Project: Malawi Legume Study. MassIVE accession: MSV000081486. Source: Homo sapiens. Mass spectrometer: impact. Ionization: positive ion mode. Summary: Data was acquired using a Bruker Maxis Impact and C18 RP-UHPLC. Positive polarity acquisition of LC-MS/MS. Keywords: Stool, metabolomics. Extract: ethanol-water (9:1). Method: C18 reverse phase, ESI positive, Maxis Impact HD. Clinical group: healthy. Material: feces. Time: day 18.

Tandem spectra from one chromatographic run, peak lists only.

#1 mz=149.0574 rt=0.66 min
Ion m/z	Relative intensity [%]
149.060	100
105.034	30
84.045	13
146.033	12
130.089	11
146.996	10
131.078	8
130.054	8
98.988	7
130.003	7
117.052	7
141.116	6
131.930	6

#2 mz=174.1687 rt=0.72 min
Ion m/z	Relative intensity [%]
156.138	100
174.169	35
157.144	23
114.096	17
151.942	9
85.066	8
152.082	7
97.008	6
156.097	6
150.025	5
157.024	5
123.092	5
132.002	5
150.006	5
158.145	5
86.072	4
130.038	4
139.042	4
133.102	4
149.986	4
122.016	3
157.946	3

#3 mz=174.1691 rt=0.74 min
Ion m/z	Relative intensity [%]
156.138	100
150.015	18
157.142	17
132.004	4
169.010	4
115.049	3
140.951	3
114.090	3
154.992	3
131.982	3
87.986	2
121.010	2
118.067	2

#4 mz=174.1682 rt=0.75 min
Ion m/z	Relative intensity [%]
156.139	100
157.141	15
85.064	10
150.013	10
174.165	7
159.075	6
169.952	6
159.056	5
99.002	5
127.980	4
151.017	4
165.136	4
106.023	4
163.031	4
114.088	3
136.931	3
89.109	3
149.935	3
140.013	3
122.021	3
84.072	3

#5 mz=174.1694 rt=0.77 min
Ion m/z	Relative intensity [%]
156.137	100
174.168	62
157.142	55
150.012	19
132.002	17
159.008	14
85.065	13
145.103	9
131.029	8
120.104	8
158.141	7
158.057	7
111.081	6
153.958	6
84.077	5
165.049	5
127.074	5
130.032	5

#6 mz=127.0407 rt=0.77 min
Ion m/z	Relative intensity [%]
127.039	100
84.960	49
102.971	21
115.030	7
114.926	6
108.039	5
102.949	4
85.964	4
109.027	4
109.103	4
116.003	3

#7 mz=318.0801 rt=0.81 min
Ion m/z	Relative intensity [%]
290.060	100
272.050	88
295.060	60
189.089	31
170.023	26
293.020	20
273.069	18
195.043	17
313.086	14
150.061	14
268.059	14
295.024	13
188.042	13
153.020	12
294.999	12
154.033	11
189.044	11
97.099	11
218.013	11
227.115	10
143.048	10
199.021	10

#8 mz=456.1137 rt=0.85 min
Ion m/z	Relative intensity [%]
433.095	100
188.984	36
171.959	31
366.993	27
135.938	26
98.988	25
456.107	21
206.990	20
232.923	20
268.941	20
189.968	19
204.963	18
286.950	17
435.110	16
284.908	16
254.033	14
334.010	13
153.947	13
207.977	12
296.973	12
367.192	12
433.169	12

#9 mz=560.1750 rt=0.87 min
Ion m/z	Relative intensity [%]
202.051	100
220.062	42
381.114	26
122.093	23
83.086	10
301.159	9
203.053	7
383.116	7
202.016	6
382.117	4
381.051	4
176.003	4
180.073	4
346.067	4
254.952	3
275.812	3
345.089	3
333.930	3
203.028	3
437.070	3
349.160	2
355.151	2

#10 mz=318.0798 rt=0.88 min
Ion m/z	Relative intensity [%]
295.062	100
272.048	65
313.077	32
311.035	25
290.061	25
293.029	24
277.054	16
170.030	14
236.026	12
153.949	11
188.036	11
290.026	10
254.035	9
186.083	9
167.123	8
184.007	8
254.154	7
291.065	7
150.060	6
253.812	6
116.076	6
300.097	6

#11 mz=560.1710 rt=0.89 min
Ion m/z	Relative intensity [%]
202.051	100
220.061	34
381.117	33
122.093	24
203.056	10
346.071	8
416.105	8
301.156	7
253.953	5
351.014	5
273.103	5
398.060	5
387.110	4
388.088	4
392.194	4
502.931	4
305.031	4
171.954	4
192.018	4
302.157	4
376.966	4
268.947	3

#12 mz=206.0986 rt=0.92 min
Ion m/z	Relative intensity [%]
188.071	100
146.060	36
144.080	16
118.067	16
159.092	13
189.075	12
132.081	9
170.058	8
143.073	5
147.064	4
142.068	3
173.040	3
144.050	3
125.989	3
117.055	3
188.034	3
174.080	3
145.092	3
189.038	3
130.057	3
187.055	3
156.044	2

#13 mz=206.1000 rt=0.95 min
Ion m/z	Relative intensity [%]
188.070	100
146.060	35
189.074	11
144.080	9
118.066	9
132.080	7
159.093	5
170.059	5
143.073	3
142.066	3
147.063	3

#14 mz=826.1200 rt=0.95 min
Ion m/z	Relative intensity [%]
622.030	100
205.097	27
188.072	25
540.014	16
477.990	11
413.983	11
146.059	9
189.071	9
402.963	8
623.028	8
415.965	8
558.013	7
672.731	6
676.121	6
629.569	6
574.450	6
455.053	6
352.864	6
621.926	6
660.513	5
426.047	5
468.020	5

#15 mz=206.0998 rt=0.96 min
Ion m/z	Relative intensity [%]
188.070	100
146.060	29
189.073	12
118.065	7
144.081	7
159.092	6
132.081	3
170.060	3
143.074	2
115.053	2

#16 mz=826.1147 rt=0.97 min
Ion m/z	Relative intensity [%]
622.025	100
205.101	29
623.041	17
203.057	14
189.071	11
539.991	11
644.012	10
621.973	10
188.069	10
248.925	9
427.035	9
209.117	9
811.941	8
99.001	8
683.875	7
444.462	7
190.073	6
272.027	6
748.059	6
708.663	6
541.198	6
630.608	6

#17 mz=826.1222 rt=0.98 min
Ion m/z	Relative intensity [%]
622.026	100
188.072	48
623.031	22
205.098	19
644.007	11
669.989	10
246.922	7
127.124	6
540.012	6
575.414	6
395.963	6
537.499	6
599.446	6
221.048	5
290.923	5
328.082	5
363.198	5
428.366	5
608.945	5
712.650	5
458.273	5
637.151	5

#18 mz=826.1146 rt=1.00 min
Ion m/z	Relative intensity [%]
622.027	100
205.098	34
188.070	31
623.029	16
470.519	8
393.962	8
524.084	6
206.098	6
377.171	6
675.311	6
417.480	5
146.059	5
159.094	5
413.981	5
362.980	4
540.012	4
680.868	4
203.052	4
530.519	4
602.090	4
570.880	4
645.581	4

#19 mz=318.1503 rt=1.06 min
Ion m/z	Relative intensity [%]
318.150	100
254.150	54
144.047	29
149.061	29
150.064	24
230.926	15
254.104	15
299.956	14
255.125	13
241.029	12
86.093	11
125.071	11
98.060	10
275.140	10
301.145	10
255.089	10
171.115	9
255.148	9
258.063	9
136.081	9
140.070	9
289.112	9

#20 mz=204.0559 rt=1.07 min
Ion m/z	Relative intensity [%]
188.070	100
146.059	40
144.083	11
118.066	10
159.091	7
132.078	7
189.072	6
170.061	5
143.073	5

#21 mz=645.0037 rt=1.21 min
Ion m/z	Relative intensity [%]
645.012	100
550.448	51
468.426	40
409.986	36
521.924	36
539.995	36
518.967	34
396.886	30
492.535	28
556.922	28
274.952	26
564.096	26
489.083	25
387.043	24
527.223	24
202.760	22
511.428	22
559.227	22
335.194	21
377.989	21
638.736	21
639.949	21

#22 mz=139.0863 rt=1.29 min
Ion m/z	Relative intensity [%]
139.088	100
128.030	10
100.077	9
122.062	8
95.048	8
116.977	8
129.955	8
84.080	7
117.027	7
129.980	7
111.968	5

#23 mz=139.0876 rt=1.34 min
Ion m/z	Relative intensity [%]
139.087	100
106.030	9
113.013	9
111.093	7
122.064	6
124.055	6
113.985	5
124.017	5

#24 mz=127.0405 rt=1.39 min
Ion m/z	Relative intensity [%]
127.039	100
84.961	48
102.973	14
109.032	6
103.981	5
95.084	4
104.022	3
108.047	3
109.023	3
103.948	3
82.064	3
112.048	3

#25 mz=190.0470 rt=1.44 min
Ion m/z	Relative intensity [%]
190.049	100
162.055	94
144.044	18
163.058	12
95.098	11
162.009	10
166.973	10
184.960	10
168.976	8
185.967	7
150.082	6
167.965	6
121.968	6
144.012	6
157.055	5
105.976	5
145.960	5
173.050	5

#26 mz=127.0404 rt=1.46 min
Ion m/z	Relative intensity [%]
127.039	100
84.961	34
102.971	13
120.983	5
97.009	3
102.946	3
97.031	3
108.044	3

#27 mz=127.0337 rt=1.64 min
Ion m/z	Relative intensity [%]
84.960	100
102.970	72
116.960	41
85.083	32
97.990	32
109.021	31
84.047	30
90.950	27

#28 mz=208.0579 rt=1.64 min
Ion m/z	Relative intensity [%]
162.054	100
190.053	17
208.060	14
163.058	8
184.972	5
191.051	4
191.149	2
89.041	2

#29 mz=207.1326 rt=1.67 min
Ion m/z	Relative intensity [%]
162.052	100
190.051	32
186.098	13
163.058	10
189.073	10
177.977	9
184.971	9
178.094	8
105.034	7
148.035	6
102.964	5
146.079	5
116.050	5
144.998	5
143.071	5
162.004	4

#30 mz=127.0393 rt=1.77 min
Ion m/z	Relative intensity [%]
127.040	100
84.960	39
105.018	7
85.966	6

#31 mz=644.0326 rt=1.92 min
Ion m/z	Relative intensity [%]
251.951	100
131.072	81
377.919	76
399.938	76
417.506	76
577.973	76
418.373	69
498.664	69
191.007	62
336.227	62
337.942	57
587.823	55
126.058	52
454.916	52
472.078	52
494.979	52
618.019	52
640.235	52
223.100	50
293.934	50
351.142	50
520.921	50

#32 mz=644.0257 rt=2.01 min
Ion m/z	Relative intensity [%]
417.125	100
537.604	70
397.728	62
527.267	62
246.978	60
320.049	60
467.067	60
556.818	60
185.090	57
428.065	57
541.218	57
202.068	55
595.901	55
602.026	55
281.817	53
339.738	53
140.066	51
301.009	51
583.293	51
271.146	49
541.017	49
172.110	47

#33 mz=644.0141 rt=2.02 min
Ion m/z	Relative intensity [%]
644.011	100
393.857	12
466.211	10
288.930	9
622.027	9
591.043	9
515.313	9
407.061	8
264.116	8
468.814	8
361.834	8
412.064	8
389.149	8
642.353	8
378.945	7
383.417	7
421.837	7
608.591	7
477.906	7
483.780	7
494.485	7
561.829	7

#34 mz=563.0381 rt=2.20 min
Ion m/z	Relative intensity [%]
293.011	100
311.025	14
286.110	13
294.011	12
271.030	11
295.014	11
492.997	7
312.090	7
450.044	6
455.139	6
469.158	6
560.327	6
453.213	6
508.362	6
482.268	6
337.087	6
396.937	6
84.046	5
285.061	5
382.158	5
463.096	5
489.344	5

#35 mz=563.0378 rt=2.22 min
Ion m/z	Relative intensity [%]
293.015	100
294.016	18
271.033	15
311.030	13
364.013	7
295.019	6
483.103	6
337.165	5
300.107	5
391.061	5
561.103	5
293.138	4
345.007	4
503.660	4
526.520	4
285.069	4
481.668	4
241.944	4
334.045	4
560.732	4
291.163	4
439.189	4

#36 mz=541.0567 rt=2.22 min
Ion m/z	Relative intensity [%]
271.030	100
156.009	41
157.015	14
214.906	6
155.927	6
156.082	5
272.019	5
485.389	5
535.040	5
385.206	4
466.734	4
454.950	4
495.277	4
105.072	4
140.911	4
289.998	4
295.026	4
231.025	4
277.975	4
338.077	4
414.190	4
108.042	4

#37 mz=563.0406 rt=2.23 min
Ion m/z	Relative intensity [%]
293.014	100
295.007	22
292.958	16
322.066	13
194.914	11
469.547	11
464.007	11
294.010	9
515.108	8
407.036	8
218.264	7
311.024	7
344.996	7
405.021	7
442.019	7
479.362	7
414.041	6
156.008	6
333.064	6
426.241	6
271.032	6
291.161	6

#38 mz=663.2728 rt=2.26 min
Ion m/z	Relative intensity [%]
343.130	100
344.128	17
304.079	10
393.142	10
404.952	10
345.130	9
569.470	9
523.925	9
439.017	9
576.169	8
419.375	7
90.978	7
350.114	7
497.931	7
618.053	7
622.036	7
660.353	6
335.087	6
540.977	6
549.313	6
179.994	6
503.558	6

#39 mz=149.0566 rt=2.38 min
Ion m/z	Relative intensity [%]
149.060	100
121.065	17
122.022	16
130.088	9
114.029	7
132.006	6
98.986	5
132.101	5
122.069	5

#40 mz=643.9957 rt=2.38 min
Ion m/z	Relative intensity [%]
577.874	100
383.873	91
406.198	71
471.674	71
343.409	69
597.050	69
469.563	62
477.513	60
594.202	60
495.483	58
541.521	58
493.174	56
241.035	53
370.075	53
407.249	53
409.026	53
423.910	53
437.845	53
637.244	53
227.158	49
642.367	49
346.999	47

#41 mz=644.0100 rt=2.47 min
Ion m/z	Relative intensity [%]
644.011	100
641.012	11
517.207	10
596.109	9
287.154	8
447.931	8
501.717	8
623.295	8
641.268	8
186.073	8
297.122	8
626.918	8
511.750	8
443.147	7
574.046	7
433.862	7
540.000	7
543.996	6
210.133	6
380.945	6
476.377	6
603.987	6

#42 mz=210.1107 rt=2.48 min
Ion m/z	Relative intensity [%]
210.109	100
167.088	13
120.077	8
153.091	7
166.080	7
148.138	6
162.088	6
167.065	5
84.959	5
121.098	5
133.094	5
164.108	4
197.849	4
205.010	4
205.068	4

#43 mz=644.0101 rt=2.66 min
Ion m/z	Relative intensity [%]
644.016	100
501.169	19
429.652	18
467.009	13
363.249	11
289.039	11
341.779	11
473.456	11
85.065	11
315.173	11
263.961	10
601.268	10
156.081	10
465.060	10
339.218	10
429.473	10
401.483	9
420.001	9
450.952	9
308.125	9
318.021	9
468.928	9

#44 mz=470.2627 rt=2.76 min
Ion m/z	Relative intensity [%]
470.261	100
339.167	90
183.114	47
243.136	39
260.162	38
311.168	31
211.106	29
101.071	28
340.171	23
84.047	17
294.212	17
357.174	15
341.170	15
212.112	14
242.150	14
261.159	14
152.034	13
409.199	12
167.043	11
324.232	11
468.236	11
185.117	10

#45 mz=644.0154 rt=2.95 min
Ion m/z	Relative intensity [%]
644.014	100
303.184	12
613.280	11
399.065	10
451.552	10
592.081	10
346.050	9
426.459	9
353.876	9
415.841	9
557.144	9
553.299	8
337.209	8
356.147	8
549.021	8
467.030	7
641.017	7
215.122	7
265.137	7
347.198	7
466.139	7
434.140	7

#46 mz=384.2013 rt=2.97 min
Ion m/z	Relative intensity [%]
260.126	100
384.200	37
261.130	27
219.118	9
303.183	9
325.138	8
220.119	7
172.088	7
259.138	7
357.651	6
163.072	6
201.114	6
216.139	6
308.851	6
335.006	6
86.097	6
126.027	6
327.224	6
129.096	6
203.862	5
354.139	5
148.064	5

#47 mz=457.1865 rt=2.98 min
Ion m/z	Relative intensity [%]
332.100	100
314.088	17
337.704	16
272.083	14
194.081	14
416.170	14
333.100	12
258.026	11
371.733	11
391.949	11
353.011	10
249.824	10
334.156	10
225.107	9
231.062	9
271.081	9
334.893	9
112.089	9
136.075	9
411.234	9
132.095	9
317.012	9

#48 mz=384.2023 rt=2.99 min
Ion m/z	Relative intensity [%]
260.127	100
261.131	24
201.108	10
172.077	8
168.069	8
382.193	7
263.137	5
316.117	5
349.068	5
349.219	5
280.006	5
130.063	4
232.139	4
242.075	4
288.192	4
217.080	4
86.099	4
185.093	4
276.116	4
331.217	4
303.129	4
307.939	4

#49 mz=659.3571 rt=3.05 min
Ion m/z	Relative intensity [%]
659.352	100
229.154	64
228.099	43
650.877	25
159.078	23
129.108	16
181.107	14
533.388	14
286.138	14
428.220	12
325.221	12
408.185	10
412.018	10
116.073	10
436.968	10
540.454	10
225.107	10
287.138	9
486.567	9
498.076	9
230.162	9
335.048	9

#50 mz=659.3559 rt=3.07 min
Ion m/z	Relative intensity [%]
659.353	100
229.155	24
226.156	9
429.241	9
171.118	8
493.293	7
337.101	7
267.109	7
167.090	7
191.110	7
539.785	7
614.242	7
158.111	6
185.093	6
412.255	6
334.096	6
230.156	6
311.143	6
157.095	6
228.098	5
455.547	5
547.980	5

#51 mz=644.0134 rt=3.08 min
Ion m/z	Relative intensity [%]
644.011	100
423.139	14
461.102	10
454.105	10
231.169	10
344.200	10
187.074	9
400.937	8
418.193	8
431.047	8
450.862	8
553.178	8
159.117	7
514.817	7
263.117	7
576.148	7
203.047	7
375.051	7
411.102	7
516.961	7
642.319	7
495.359	7

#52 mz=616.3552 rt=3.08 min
Ion m/z	Relative intensity [%]
229.150	100
212.914	65
536.801	53
537.303	47
245.940	46
246.107	42
287.946	36
241.945	35
606.829	34
246.922	33
232.921	32
393.966	32
493.288	31
291.938	30
206.972	28
226.156	27
540.007	27
247.931	27
494.276	27
413.971	26
493.792	25
170.969	23

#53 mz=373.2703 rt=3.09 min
Ion m/z	Relative intensity [%]
371.155	100
355.259	19
373.275	16
371.237	13
181.119	12
231.969	11
253.157	11
178.078	10
318.012	10
211.150	9
151.017	9
161.117	9
178.999	9
279.137	9
159.122	8
175.028	8
215.135	8
371.364	8
228.095	8
303.176	8
241.094	8
339.029	8

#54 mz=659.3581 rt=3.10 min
Ion m/z	Relative intensity [%]
659.357	100
229.154	44
226.156	25
230.155	17
333.142	16
228.099	15
200.105	14
246.109	14
430.186	12
185.090	11
175.073	11
288.120	8
376.223	7
157.060	7
147.076	6
456.853	6
496.189	6
129.105	6
377.228	6
444.290	6
450.268	6
650.350	6

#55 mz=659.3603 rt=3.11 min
Ion m/z	Relative intensity [%]
659.360	100
229.151	46
175.071	23
333.138	19
226.156	18
159.075	16
371.155	13
120.085	13
157.061	12
129.101	11
147.079	10
472.285	9
412.254	9
588.775	9
229.123	8
378.232	8
537.309	8
600.288	8
329.680	8
129.067	7
199.104	7
376.221	7

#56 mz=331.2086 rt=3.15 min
Ion m/z	Relative intensity [%]
331.209	100
149.057	13
329.194	12
255.089	3
308.149	2
322.856	2
270.282	2
235.138	2
144.002	2
167.109	2
228.912	2
237.049	2
253.032	2
123.051	2
226.132	2
278.171	2
329.064	2
81.067	2
132.101	2
159.057	2
168.054	2
219.120	2

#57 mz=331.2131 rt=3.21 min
Ion m/z	Relative intensity [%]
149.059	100
301.123	94
329.195	63
219.055	49
256.122	43
95.057	39
124.076	38
237.046	38
310.328	38
238.019	37
268.087	37
310.936	37
135.113	34
138.045	34
287.019	34
308.983	30
197.045	29
232.186	29
236.990	29
186.828	28
209.100	28
237.089	26

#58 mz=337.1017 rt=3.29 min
Ion m/z	Relative intensity [%]
337.105	100
303.133	12
257.128	9
285.123	5
259.137	5
219.969	4
315.066	4
136.078	4
258.134	4
303.957	3
321.241	3
291.182	3
123.083	3
163.034	3
257.102	3
198.990	3
131.899	3
240.875	3
210.985	2
214.107	2
138.088	2
146.971	2

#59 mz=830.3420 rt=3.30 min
Ion m/z	Relative intensity [%]
180.102	100
303.168	60
830.339	30
304.179	20
528.175	14
181.101	13
581.147	13
163.081	10
471.388	9
641.793	9
582.155	8
615.113	8
138.091	8
577.959	8
542.217	8
502.536	8
516.866	8
637.136	8
403.095	7
529.468	7
801.439	7
630.419	7

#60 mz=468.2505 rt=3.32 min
Ion m/z	Relative intensity [%]
468.252	100
344.170	77
285.161	25
286.163	19
269.128	16
345.173	16
343.161	13
197.110	9
301.987	8
344.135	8
154.135	8
211.127	8
451.026	7
377.016	7
272.141	7
372.843	7
303.128	6
345.146	6
213.138	6
265.093	6
270.136	6
376.094	6
